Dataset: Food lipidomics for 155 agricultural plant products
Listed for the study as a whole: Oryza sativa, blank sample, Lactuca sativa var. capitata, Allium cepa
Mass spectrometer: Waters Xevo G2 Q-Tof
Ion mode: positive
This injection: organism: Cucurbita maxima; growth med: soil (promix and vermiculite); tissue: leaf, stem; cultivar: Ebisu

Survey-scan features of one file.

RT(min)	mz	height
9.18	1006.854	3.4e2
9.19	998.816	9.6e2
9.19	919.634	9.1e2
9.19	893.538	5.8e2
9.19	721.748	5.6e2
9.19	1050.896	4.2e2
9.19	922.652	3.4e2
9.19	1005.863	3.0e2
9.21	872.804	8.0e2
9.21	994.720	7.3e2
9.21	1036.872	4.1e2
9.21	922.634	3.9e2
9.22	1083.697	1.2e3
9.22	1049.857	1.1e3
9.22	1020.862	4.6e2
9.22	741.716	3.8e2
9.22	738.771	3.8e2
9.22	1108.942	3.3e2
9.23	536.434	1.4e3
9.24	997.803	9.2e2
9.24	707.638	3.3e2
9.25	689.510	3.9e2
9.25	999.814	3.6e2
9.26	996.870	4.6e2
9.27	753.742	1.7e3
9.27	1083.717	1.2e3
9.27	954.846	8.5e2
9.27	1081.706	7.0e2
9.27	889.769	3.7e2
9.27	894.524	3.5e2
9.28	955.843	8.5e2
9.28	758.561	4.9e2
9.28	713.475	4.0e2
9.28	129.106	3.9e2
9.30	1049.828	8.4e2
9.30	710.467	7.0e2
9.30	778.774	3.5e2
9.30	409.385	3.3e2
9.30	754.771	3.0e2
9.31	678.633	1.4e3
9.31	696.651	8.5e2
9.31	149.927	5.5e2
9.31	894.553	5.4e2
9.31	423.395	4.6e2
9.32	677.626	1.7e3
9.32	688.486	1.6e3
9.32	392.288	5.5e2
9.32	779.768	4.3e2
9.32	922.826	3.9e2
9.34	871.571	1.5e3
9.34	872.562	8.1e2
9.34	728.702	6.8e2
9.34	188.962	6.1e2
9.34	573.493	4.4e2
9.34	281.245	3.9e2
9.34	1049.844	8.9e2
9.35	690.509	1.0e3
9.35	778.758	6.2e2
9.35	758.570	5.4e2
9.35	820.786	5.1e2
9.35	423.389	4.8e2
9.35	906.856	3.5e2
9.35	637.663	3.5e2
9.35	883.830	3.4e2
9.35	190.958	9.5e2
9.35	409.364	9.0e2
9.35	930.831	5.7e2
9.35	728.684	5.0e2
9.35	729.687	4.0e2
9.35	537.446	4.0e2
9.35	693.441	4.0e2
9.35	716.519	3.5e2
9.36	147.929	1.2e3
9.36	712.486	5.4e2
9.36	241.200	4.0e2
9.36	946.869	3.4e2
9.37	678.612	4.5e2
9.37	805.790	4.0e2
9.37	170.130	1.1e3
9.37	188.958	9.2e2
9.37	735.677	4.4e2
9.37	691.522	3.3e2
9.38	930.847	5.7e2
9.38	562.531	4.4e2
9.38	1287.252	4.4e2
9.38	780.552	3.3e2
9.38	190.961	8.8e2
9.38	717.504	4.8e2
9.38	338.347	4.8e2
9.38	804.794	4.3e2
9.38	873.581	3.4e2
9.38	894.530	5.9e2
9.39	674.679	8.9e2
9.39	1048.833	5.6e2
9.39	728.697	4.5e2
9.39	392.291	4.5e2
9.39	695.658	9.9e2
9.39	844.796	8.8e2
9.39	668.635	6.6e2
9.39	756.554	5.6e2
9.39	716.510	5.4e2
9.40	369.352	1.2e3
9.40	921.645	8.6e2
9.40	872.570	7.6e2
9.40	833.792	6.0e2
9.40	873.834	3.9e2
9.40	912.810	3.7e2
9.41	844.782	7.9e2
9.41	905.811	4.9e2
9.41	804.779	4.1e2
9.41	778.536	3.8e2
9.42	922.637	7.7e2
9.42	919.611	6.2e2
9.42	819.789	5.9e2
9.42	171.147	3.1e2
9.43	919.647	6.9e2
9.43	370.354	6.2e2
9.43	645.668	4.9e2
9.43	695.472	4.3e2
9.43	961.660	3.8e2
9.43	959.668	3.5e2
9.43	712.506	3.1e2
9.43	911.810	4.3e2
9.43	171.150	3.6e2
9.43	396.374	3.2e2
9.44	921.631	9.6e2
9.44	981.867	6.2e2
9.44	710.473	5.8e2
9.44	757.555	5.0e2
9.45	866.812	4.3e2
9.46	663.678	1.7e3
9.46	682.646	7.6e2
9.46	920.636	7.1e2
9.46	613.568	4.8e2
9.46	904.837	4.7e2
9.46	912.842	4.1e2
9.46	149.932	1.1e3
9.46	893.532	5.2e2
9.46	835.738	4.4e2
9.46	896.820	4.3e2
9.46	695.461	3.9e2
9.46	1022.863	3.1e2
9.47	668.621	3.4e2
9.47	896.812	7.2e2
9.47	982.866	5.0e2
9.47	907.625	3.0e2
9.48	997.702	7.2e2
9.48	993.854	3.8e2
9.48	188.960	1.3e3
9.48	690.506	8.0e2
9.48	190.961	8.0e2
9.48	1060.851	5.4e2
9.48	338.332	4.4e2
9.48	327.304	4.3e2
9.48	980.883	3.5e2
9.48	149.019	3.3e2
9.48	547.506	1.1e3
9.48	949.863	7.5e2
9.48	129.105	3.4e2
9.48	857.790	3.1e2
9.49	859.797	1.4e3
9.49	838.814	5.3e2
9.49	573.475	4.0e2
9.49	999.690	7.3e2
9.49	911.832	7.0e2
9.49	997.684	6.7e2
9.49	716.506	3.5e2
9.49	568.574	3.0e2
9.50	756.533	9.3e2
9.50	893.560	7.4e2
9.50	714.509	5.3e2
9.50	992.850	4.4e2
9.50	711.492	4.3e2
9.50	913.791	3.4e2
9.50	949.843	1.0e3
9.50	860.807	9.5e2
9.50	907.643	8.5e2
9.50	909.648	7.3e2
9.50	712.482	6.9e2
9.51	766.761	4.4e2
9.51	845.796	4.2e2
9.51	823.717	3.3e2
9.51	998.680	3.1e2
9.52	872.803	5.4e2
9.52	909.632	4.2e2
9.52	710.479	8.4e2
9.52	1000.663	3.4e2
9.52	694.637	3.2e2
9.52	936.813	3.1e2
9.52	536.442	1.2e3
9.52	950.840	1.0e3
9.52	392.282	7.6e2
9.52	689.490	6.2e2
9.52	909.666	6.1e2
9.53	893.516	5.0e2
9.53	190.958	1.2e3
9.53	714.495	3.8e2
9.54	949.849	7.3e2
9.54	820.791	5.5e2
9.54	1031.845	5.4e2
